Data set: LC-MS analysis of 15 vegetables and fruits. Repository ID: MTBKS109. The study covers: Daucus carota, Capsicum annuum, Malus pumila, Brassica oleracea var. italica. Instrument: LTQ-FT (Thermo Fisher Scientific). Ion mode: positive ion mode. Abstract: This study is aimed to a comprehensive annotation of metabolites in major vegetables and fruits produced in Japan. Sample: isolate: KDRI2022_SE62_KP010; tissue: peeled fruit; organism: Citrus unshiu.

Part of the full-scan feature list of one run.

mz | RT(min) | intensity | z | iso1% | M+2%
614.262 | 48.60 | 8.6e4 | - | - | -
993.361 | 48.60 | 6.6e4 | - | - | -
562.956 | 48.60 | 4.1e4 | - | - | -
574.264 | 48.60 | 4.1e4 | - | - | -
839.167 | 48.60 | 3.4e4 | - | - | -
535.178 | 48.74 | 1.1e5 | - | - | -
551.151 | 48.74 | 1.0e5 | - | - | -
204.086 | 48.79 | 3.2e4 | - | - | -
502.171 | 48.86 | 4.4e4 | - | - | -
304.139 | 48.86 | 4.1e4 | - | - | -
479.187 | 48.94 | 8.9e4 | - | - | -
474.232 | 48.94 | 7.6e4 | - | - | -
225.075 | 48.94 | 5.6e4 | - | - | -
565.120 | 48.94 | 4.9e4 | - | - | -
303.086 | 48.94 | 4.6e4 | - | - | -
502.265 | 48.94 | 3.2e4 | - | - | -
416.168 | 49.01 | 8.1e4 | - | - | -
411.212 | 49.01 | 7.9e4 | - | - | -
495.161 | 49.01 | 6.4e4 | - | - | -
425.181 | 49.01 | 4.3e4 | - | - | -
376.175 | 49.01 | 3.8e4 | - | - | -
572.270 | 49.01 | 3.1e4 | - | - | -
243.122 | 49.01 | 1.9e4 | - | - | -
432.141 | 49.08 | 5.7e4 | - | - | -
748.643 | 49.08 | 2.9e4 | - | - | -
751.767 | 49.16 | 1.9e4 | - | - | -
959.684 | 49.23 | 2.0e4 | - | - | -
207.159 | 49.23 | 1.0e4 | - | - | -
781.291 | 49.30 | 4.8e4 | - | - | -
450.233 | 49.30 | 4.4e4 | - | - | -
263.127 | 49.37 | 9.5e4 | - | - | -
281.138 | 49.37 | 7.9e4 | - | - | -
195.065 | 49.43 | 1.7e4 | - | - | -
379.135 | 49.64 | 6.6e4 | - | - | -
374.181 | 49.64 | 4.6e4 | - | - | -
395.110 | 49.64 | 2.9e4 | - | - | -
681.202 | 49.70 | 9.0e4 | - | - | -
581.186 | 49.76 | 4.8e4 | - | - | -
653.169 | 49.76 | 1.8e4 | - | - | -
471.281 | 49.83 | 5.2e4 | - | - | -
399.236 | 49.88 | 2.6e4 | - | - | -
586.285 | 49.93 | 3.7e4 | - | - | -
552.151 | 49.93 | 2.9e4 | - | - | -
951.362 | 49.98 | 1.1e5 | 1 | 53 | 27
502.264 | 49.98 | 1.1e5 | 1 | 30 | -
487.181 | 49.98 | 1.0e5 | 1 | 24 | -
572.270 | 49.98 | 6.7e4 | 1 | 29 | -
614.737 | 49.98 | 6.6e4 | - | - | -
511.126 | 49.98 | 4.4e4 | - | - | -
560.271 | 49.98 | 3.8e4 | - | - | -
520.276 | 49.98 | 3.5e4 | - | - | -
527.168 | 49.98 | 3.5e4 | - | - | -
191.143 | 49.98 | 3.3e4 | - | - | -
959.680 | 49.98 | 2.5e4 | - | - | -
847.062 | 49.98 | 2.0e4 | - | - | -
473.218 | 50.03 | 9.5e4 | - | - | -
892.416 | 50.03 | 5.1e4 | - | - | -
667.186 | 50.03 | 4.5e4 | - | - | -
962.249 | 50.03 | 4.4e4 | - | - | -
411.216 | 50.03 | 3.9e4 | - | - | -
377.196 | 50.03 | 3.1e4 | - | - | -
467.231 | 50.03 | 2.4e4 | - | - | -
670.711 | 50.03 | 2.1e4 | - | - | -
897.373 | 50.08 | 9.1e4 | 1 | 39 | -
614.263 | 50.08 | 4.9e4 | - | - | -
383.169 | 50.08 | 4.8e4 | - | - | -
623.159 | 50.08 | 3.7e4 | - | - | -
473.166 | 50.08 | 3.7e4 | - | - | -
744.466 | 50.08 | 3.5e4 | - | - | -
635.271 | 50.08 | 3.2e4 | - | - | -
525.230 | 50.08 | 1.8e4 | - | - | -
441.173 | 50.11 | 9.5e4 | 1 | 26 | -
457.144 | 50.11 | 6.7e4 | - | - | -
513.265 | 50.15 | 1.9e4 | - | - | -
481.203 | 50.29 | 4.6e4 | - | - | -
556.253 | 50.29 | 4.0e4 | - | - | -
497.178 | 50.29 | 3.7e4 | - | - | -
803.273 | 50.36 | 4.9e4 | - | - | -
835.211 | 50.36 | 4.9e4 | - | - | -
876.237 | 50.36 | 3.7e4 | - | - | -
781.292 | 50.36 | 3.3e4 | - | - | -
819.244 | 50.36 | 3.1e4 | - | - | -
145.049 | 50.36 | 9.1e3 | - | - | -
266.233 | 50.48 | 9.7e3 | - | - | -
207.159 | 50.48 | 9.4e3 | - | - | -
435.221 | 50.55 | 7.0e4 | - | - | -
949.336 | 50.55 | 3.3e4 | - | - | -
401.180 | 50.61 | 9.8e4 | - | - | -
514.137 | 50.61 | 3.1e4 | - | - | -
653.170 | 50.61 | 2.9e4 | - | - | -
457.146 | 50.69 | 1.0e5 | - | - | -
383.169 | 50.69 | 4.1e4 | - | - | -
964.827 | 50.69 | 3.2e4 | - | - | -
667.185 | 50.75 | 5.5e4 | - | - | -
479.189 | 50.82 | 1.4e4 | - | - | -
230.102 | 50.82 | 1.3e4 | - | - | -
199.029 | 50.82 | 7.4e3 | - | - | -
212.092 | 50.82 | 5.3e3 | - | - | -
474.227 | 50.92 | 1.3e4 | - | - | -
515.225 | 51.13 | 5.3e4 | - | - | -
798.317 | 51.13 | 1.6e4 | - | - | -
195.088 | 51.13 | 1.3e4 | - | - | -
623.162 | 51.19 | 2.9e4 | - | - | -
551.143 | 51.19 | 2.3e4 | - | - | -
499.217 | 51.19 | 1.9e4 | - | - | -
469.209 | 51.19 | 1.6e4 | - | - | -
567.318 | 51.26 | 9.1e4 | - | - | -
653.154 | 51.26 | 1.0e4 | - | - | -
660.137 | 51.32 | 4.1e4 | - | - | -
532.239 | 51.32 | 2.3e4 | - | - | -
1023.367 | 51.39 | 1.1e5 | - | - | -
465.175 | 51.39 | 7.3e4 | - | - | -
555.116 | 51.39 | 6.1e4 | - | - | -
348.129 | 51.39 | 5.2e4 | - | - | -
546.253 | 51.39 | 4.5e4 | 1 | 45 | -
447.164 | 51.39 | 3.0e4 | - | - | -
289.091 | 51.39 | 2.4e4 | - | - | -
168.065 | 51.39 | 8.7e3 | - | - | -
843.098 | 51.46 | 3.4e4 | - | - | -
448.216 | 51.50 | 3.3e4 | - | - | -
196.017 | 51.61 | 1.5e4 | - | - | -
325.127 | 51.67 | 8.3e4 | 1 | 17 | -
455.207 | 51.74 | 7.3e4 | - | - | -
665.161 | 51.74 | 4.0e4 | - | - | -
670.716 | 51.74 | 2.2e4 | - | - | -
1206.426 | 51.79 | 1.1e5 | 1 | 60 | -
617.184 | 51.79 | 8.8e4 | - | - | -
1243.321 | 51.79 | 6.9e4 | 1 | 49 | -
633.158 | 51.79 | 6.2e4 | - | - | -
366.091 | 51.79 | 6.1e4 | - | - | -
887.319 | 51.79 | 5.5e4 | - | - | -
748.643 | 51.79 | 5.4e4 | - | - | -
967.422 | 51.79 | 4.0e4 | - | - | -
615.791 | 51.79 | 3.4e4 | - | - | -
594.997 | 51.79 | 2.9e4 | 2 | 81 | -
846.062 | 51.79 | 2.8e4 | - | - | -
596.316 | 51.79 | 2.7e4 | - | - | -
119.043 | 51.79 | 2.6e4 | - | - | -
639.166 | 51.79 | 2.3e4 | - | - | -
577.188 | 51.79 | 1.8e4 | - | - | -
488.212 | 51.85 | 1.1e5 | - | - | -
1189.400 | 51.85 | 1.0e5 | - | - | -
595.340 | 51.85 | 7.2e4 | 1 | 30 | -
964.818 | 51.85 | 5.2e4 | - | - | -
674.484 | 51.85 | 4.4e4 | - | - | -
474.197 | 51.85 | 3.7e4 | - | - | -
959.677 | 51.85 | 3.6e4 | - | - | -
612.240 | 51.85 | 3.6e4 | - | - | -
358.104 | 51.85 | 3.1e4 | - | - | -
585.111 | 51.85 | 2.3e4 | - | - | -
751.768 | 51.85 | 2.2e4 | - | - | -
595.801 | 51.85 | 1.3e4 | - | - | -
550.249 | 51.90 | 3.0e4 | - | - | -
290.086 | 51.90 | 2.1e4 | - | - | -
538.104 | 51.95 | 8.3e4 | - | - | -
425.144 | 51.95 | 3.7e4 | - | - | -
546.217 | 51.95 | 1.9e4 | - | - | -
483.220 | 51.98 | 8.6e4 | - | - | -
962.249 | 51.98 | 3.9e4 | - | - | -
635.264 | 52.09 | 1.3e4 | - | - | -
515.283 | 52.15 | 3.5e4 | - | - | -
196.016 | 52.15 | 1.6e4 | - | - | -
523.178 | 52.22 | 6.3e4 | - | - | -
562.950 | 52.30 | 1.2e4 | - | - | -
230.102 | 52.37 | 1.5e4 | - | - | -
581.183 | 52.50 | 2.4e4 | - | - | -
561.196 | 52.50 | 8.7e3 | - | - | -
325.210 | 52.50 | 6.3e3 | - | - | -
374.137 | 52.59 | 1.2e4 | - | - | -
1145.482 | 52.67 | 5.5e4 | - | - | -
610.566 | 52.76 | 2.2e4 | - | - | -
443.154 | 52.91 | 7.2e4 | - | - | -
846.078 | 52.91 | 1.7e4 | - | - | -
747.089 | 52.99 | 3.0e4 | - | - | -
839.158 | 52.99 | 1.7e4 | - | - | -
823.337 | 53.07 | 6.4e4 | - | - | -
670.707 | 53.07 | 1.4e4 | - | - | -
289.091 | 53.16 | 1.1e4 | - | - | -
612.203 | 53.16 | 1.1e4 | - | - | -
207.159 | 53.23 | 6.8e4 | - | - | -
667.185 | 53.37 | 5.8e4 | - | - | -
959.680 | 53.37 | 1.7e4 | - | - | -
253.070 | 53.43 | 9.8e3 | - | - | -
224.011 | 53.49 | 1.2e4 | - | - | -
593.259 | 53.55 | 3.2e4 | - | - | -
230.102 | 53.62 | 1.4e4 | - | - | -
725.228 | 53.70 | 6.1e4 | - | - | -
341.251 | 53.70 | 7.5e3 | - | - | -
637.176 | 53.81 | 5.7e4 | - | - | -
269.138 | 53.81 | 4.5e4 | - | - | -
212.092 | 53.81 | 7.4e3 | - | - | -
822.356 | 53.91 | 8.3e4 | 1 | 40 | -
643.272 | 53.91 | 7.5e4 | - | - | -
748.641 | 53.91 | 2.6e4 | - | - | -
239.211 | 54.15 | 8.2e3 | - | - | -
962.238 | 54.23 | 2.2e4 | - | - | -
667.184 | 54.33 | 5.0e4 | - | - | -
248.112 | 54.33 | 7.3e3 | - | - | -
186.076 | 54.33 | 5.2e3 | - | - | -
553.299 | 54.50 | 2.5e4 | - | - | -
571.310 | 54.50 | 1.8e4 | - | - | -
611.304 | 54.50 | 1.2e4 | - | - | -
659.269 | 54.55 | 4.7e4 | 1 | 34 | -
635.266 | 54.55 | 1.8e4 | - | - | -
612.206 | 54.55 | 8.6e3 | - | - | -
677.280 | 54.59 | 5.4e4 | 1 | 33 | -
874.369 | 54.59 | 2.5e4 | 1 | 40 | -
617.254 | 54.59 | 1.5e4 | - | - | -
600.292 | 54.67 | 3.6e4 | - | - | -
749.417 | 54.67 | 8.5e3 | - | - | -
271.187 | 54.77 | 7.7e3 | - | - | -
325.113 | 54.83 | 1.5e4 | - | - | -
591.242 | 54.89 | 7.3e4 | 1 | 34 | -
748.644 | 54.89 | 2.7e4 | - | - | -
341.251 | 54.89 | 8.0e3 | - | - | -
473.201 | 54.95 | 8.1e4 | 1 | 28 | -
343.265 | 54.95 | 1.0e4 | - | - | -
371.222 | 55.00 | 9.0e3 | - | - | -
618.326 | 55.11 | 3.6e4 | - | - | -
168.065 | 55.15 | 8.6e3 | - | - | -
392.290 | 55.24 | 6.8e3 | - | - | -
271.187 | 55.24 | 6.5e3 | - | - | -
674.488 | 55.43 | 2.0e4 | - | - | -
254.102 | 55.43 | 7.6e3 | - | - | -
611.202 | 55.49 | 1.4e4 | - | - | -
620.269 | 55.57 | 6.4e4 | - | - | -
962.240 | 55.72 | 5.3e4 | - | - | -
839.166 | 55.72 | 3.1e4 | - | - | -
675.750 | 55.80 | 1.1e5 | - | - | -
614.740 | 55.80 | 9.9e4 | - | - | -
750.204 | 55.80 | 7.6e4 | - | - | -
612.647 | 55.80 | 7.5e4 | - | - | -
747.088 | 55.80 | 7.0e4 | - | - | -
962.251 | 55.80 | 4.9e4 | - | - | -
610.566 | 55.80 | 4.5e4 | - | - | -
967.420 | 55.80 | 3.8e4 | - | - | -
846.075 | 55.80 | 2.8e4 | - | - | -
847.064 | 55.80 | 2.6e4 | - | - | -
729.602 | 55.80 | 2.0e4 | - | - | -
325.211 | 55.80 | 1.3e4 | - | - | -
617.261 | 55.88 | 6.0e4 | - | - | -
846.058 | 55.88 | 2.6e4 | - | - | -
839.330 | 55.88 | 2.3e4 | - | - | -
581.185 | 55.98 | 6.8e4 | - | - | -
599.247 | 55.98 | 6.3e4 | - | - | -
195.087 | 56.05 | 1.2e4 | - | - | -
419.133 | 56.20 | 5.4e4 | - | - | -
821.319 | 56.20 | 4.0e4 | - | - | -
1124.116 | 56.20 | 1.3e4 | - | - | -
611.198 | 56.54 | 1.6e4 | - | - | -
602.310 | 56.69 | 2.8e4 | - | - | -
324.207 | 56.76 | 3.9e4 | - | - | -
341.250 | 56.84 | 8.4e3 | - | - | -
529.279 | 56.90 | 4.8e4 | - | - | -
282.169 | 56.90 | 4.8e4 | - | - | -
748.640 | 56.90 | 2.5e4 | - | - | -
288.159 | 56.90 | 2.2e4 | - | - | -
306.169 | 56.90 | 2.0e4 | - | - | -
751.769 | 56.90 | 1.4e4 | - | - | -
328.152 | 56.90 | 1.3e4 | - | - | -
567.235 | 56.96 | 7.7e4 | 1 | 31 | -
546.306 | 56.96 | 7.3e4 | 1 | 35 | -
287.125 | 56.96 | 4.1e4 | - | - | -
964.825 | 56.96 | 2.6e4 | - | - | -
847.067 | 56.96 | 1.2e4 | - | - | -
199.029 | 56.96 | 1.0e4 | - | - | -
303.095 | 57.01 | 2.3e4 | - | - | -
145.049 | 57.01 | 7.8e3 | - | - | -
967.420 | 57.04 | 1.7e4 | - | - | -
266.232 | 57.04 | 1.0e4 | - | - | -
541.264 | 57.09 | 5.7e4 | - | - | -
674.483 | 57.09 | 2.0e4 | - | - | -
711.213 | 57.37 | 7.6e4 | - | - | -
483.222 | 57.46 | 3.3e4 | - | - | -
847.074 | 57.46 | 1.3e4 | - | - | -
212.091 | 57.59 | 6.7e3 | - | - | -
502.260 | 57.59 | 5.9e3 | - | - | -
749.415 | 57.72 | 8.2e3 | - | - | -
271.188 | 57.77 | 8.3e3 | - | - | -
392.286 | 57.77 | 4.9e3 | - | - | -
334.295 | 57.81 | 4.0e4 | - | - | -
198.185 | 57.87 | 2.4e4 | - | - | -
168.065 | 57.87 | 8.1e3 | - | - | -
266.233 | 57.87 | 7.4e3 | - | - | -
371.224 | 57.87 | 6.8e3 | - | - | -
327.271 | 57.98 | 7.0e3 | - | - | -
658.326 | 58.02 | 2.0e4 | - | - | -
392.284 | 58.02 | 4.2e3 | - | - | -
615.795 | 58.06 | 1.7e4 | - | - | -
749.429 | 58.06 | 8.5e3 | - | - | -
483.222 | 58.11 | 7.2e4 | - | - | -
381.241 | 58.11 | 7.5e3 | - | - | -
199.988 | 58.11 | 5.6e3 | - | - | -
667.368 | 58.28 | 3.0e4 | - | - | -
967.428 | 58.33 | 1.6e4 | - | - | -
239.211 | 58.33 | 8.2e3 | - | - | -
271.080 | 58.33 | 7.1e3 | - | - | -
659.268 | 58.39 | 1.1e5 | 1 | 37 | 11
717.272 | 58.39 | 5.5e4 | - | - | -
700.295 | 58.39 | 3.7e4 | 1 | 39 | -
712.317 | 58.44 | 8.6e4 | 1 | 40 | -
677.280 | 58.44 | 4.8e4 | - | - | -
733.245 | 58.44 | 4.1e4 | - | - | -
641.258 | 58.44 | 3.8e4 | 1 | 34 | -
617.258 | 58.44 | 3.6e4 | - | - | -
599.248 | 58.44 | 2.6e4 | - | - | -
695.225 | 58.47 | 1.2e4 | - | - | -
611.192 | 58.47 | 1.1e4 | - | - | -
747.090 | 58.51 | 3.0e4 | - | - | -
615.791 | 58.73 | 1.5e4 | - | - | -
734.248 | 58.73 | 9.0e3 | - | - | -
533.237 | 58.79 | 4.8e4 | - | - | -
346.258 | 58.86 | 1.7e4 | - | - | -
325.113 | 58.86 | 1.2e4 | - | - | -
725.228 | 58.92 | 2.6e4 | - | - | -
718.261 | 58.96 | 1.1e4 | - | - | -
909.473 | 59.01 | 3.0e4 | - | - | -
748.642 | 59.01 | 2.4e4 | - | - | -
618.264 | 59.01 | 1.7e4 | - | - | -
846.065 | 59.01 | 1.2e4 | - | - | -
615.276 | 59.01 | 1.1e4 | - | - | -
239.210 | 59.01 | 6.1e3 | - | - | -
677.281 | 59.11 | 5.4e4 | 1 | 33 | -
641.261 | 59.11 | 3.6e4 | 1 | 33 | -
700.294 | 59.11 | 3.3e4 | - | - | -
562.073 | 59.17 | 1.1e4 | - | - | -
959.690 | 59.23 | 1.5e4 | - | - | -
611.197 | 59.23 | 9.5e3 | - | - | -
751.768 | 59.30 | 1.6e4 | - | - | -
346.258 | 59.36 | 4.4e4 | - | - | -
311.221 | 59.36 | 4.3e4 | - | - | -
351.213 | 59.36 | 3.3e4 | - | - | -
275.201 | 59.36 | 1.6e4 | - | - | -
293.211 | 59.42 | 3.4e4 | - | - | -
677.282 | 59.73 | 9.4e3 | - | - | -
478.337 | 59.78 | 8.9e4 | - | - | -
289.091 | 59.92 | 9.1e3 | - | - | -
843.096 | 59.98 | 2.4e4 | - | - | -
750.204 | 60.33 | 3.3e4 | - | - | -
964.824 | 60.33 | 2.9e4 | - | - | -
962.248 | 60.33 | 2.6e4 | - | - | -
967.422 | 60.33 | 2.5e4 | - | - | -
379.662 | 60.41 | 5.6e4 | - | - | -
675.751 | 60.41 | 5.4e4 | - | - | -
614.740 | 60.41 | 4.2e4 | - | - | -
371.675 | 60.41 | 3.9e4 | - | - | -
747.088 | 60.41 | 3.2e4 | - | - | -
610.568 | 60.41 | 2.3e4 | - | - | -
846.066 | 60.41 | 1.8e4 | 1 | 77 | -
670.706 | 60.41 | 1.4e4 | - | - | -
763.278 | 60.48 | 8.9e4 | 1 | 45 | -
515.227 | 60.48 | 7.8e4 | - | - | -
659.267 | 60.48 | 2.2e4 | - | - | -
562.953 | 60.48 | 1.4e4 | - | - | -
207.159 | 60.48 | 1.2e4 | - | - | -
798.317 | 60.55 | 6.4e4 | - | - | -
392.280 | 60.61 | 7.9e3 | - | - | -
196.016 | 60.82 | 9.2e3 | - | - | -
271.188 | 61.04 | 8.9e3 | - | - | -
199.987 | 61.08 | 9.2e3 | - | - | -
846.074 | 61.13 | 1.5e4 | - | - | -
411.200 | 61.25 | 4.7e3 | - | - | -
617.295 | 61.32 | 2.5e4 | - | - | -
847.059 | 61.32 | 1.5e4 | - | - | -
325.211 | 61.32 | 9.6e3 | - | - | -
199.029 | 61.39 | 1.1e4 | - | - | -
271.081 | 61.39 | 7.9e3 | - | - | -
145.049 | 61.39 | 7.3e3 | - | - | -
394.886 | 61.48 | 6.7e3 | - | - | -
959.682 | 61.54 | 1.5e4 | - | - | -
751.779 | 61.61 | 1.0e4 | - | - | -
168.065 | 61.61 | 9.3e3 | - | - | -
839.159 | 61.75 | 1.4e4 | - | - | -
239.212 | 61.75 | 7.5e3 | - | - | -
670.710 | 61.84 | 8.9e3 | - | - | -
348.274 | 61.90 | 3.7e4 | - | - | -
295.227 | 61.90 | 3.5e4 | - | - | -
353.229 | 61.90 | 2.3e4 | - | - | -
313.237 | 61.90 | 2.3e4 | - | - | -
610.567 | 61.96 | 2.2e4 | - | - | -
426.193 | 61.96 | 1.1e4 | - | - | -
395.223 | 61.96 | 5.6e3 | - | - | -
679.293 | 62.02 | 3.9e4 | - | - | -
846.072 | 62.02 | 1.1e4 | - | - | -
750.205 | 62.08 | 2.9e4 | - | - | -
967.423 | 62.08 | 1.8e4 | - | - | -
562.072 | 62.08 | 1.3e4 | - | - | -
747.088 | 62.12 | 2.5e4 | - | - | -
967.410 | 62.12 | 1.6e4 | - | - | -
605.295 | 62.18 | 9.8e4 | 1 | 34 | -
563.284 | 62.18 | 8.5e4 | 1 | 30 | -
273.075 | 62.18 | 1.4e4 | - | - | -
545.274 | 62.23 | 4.6e4 | - | - | -
359.259 | 62.23 | 9.7e3 | - | - | -
751.774 | 62.37 | 1.4e4 | - | - | -
244.190 | 62.44 | 6.3e4 | - | - | -
226.180 | 62.44 | 2.3e4 | - | - | -
1127.650 | 62.44 | 1.0e4 | - | - | -
611.206 | 62.44 | 9.1e3 | - | - | -
1122.375 | 62.51 | 1.0e4 | - | - | -
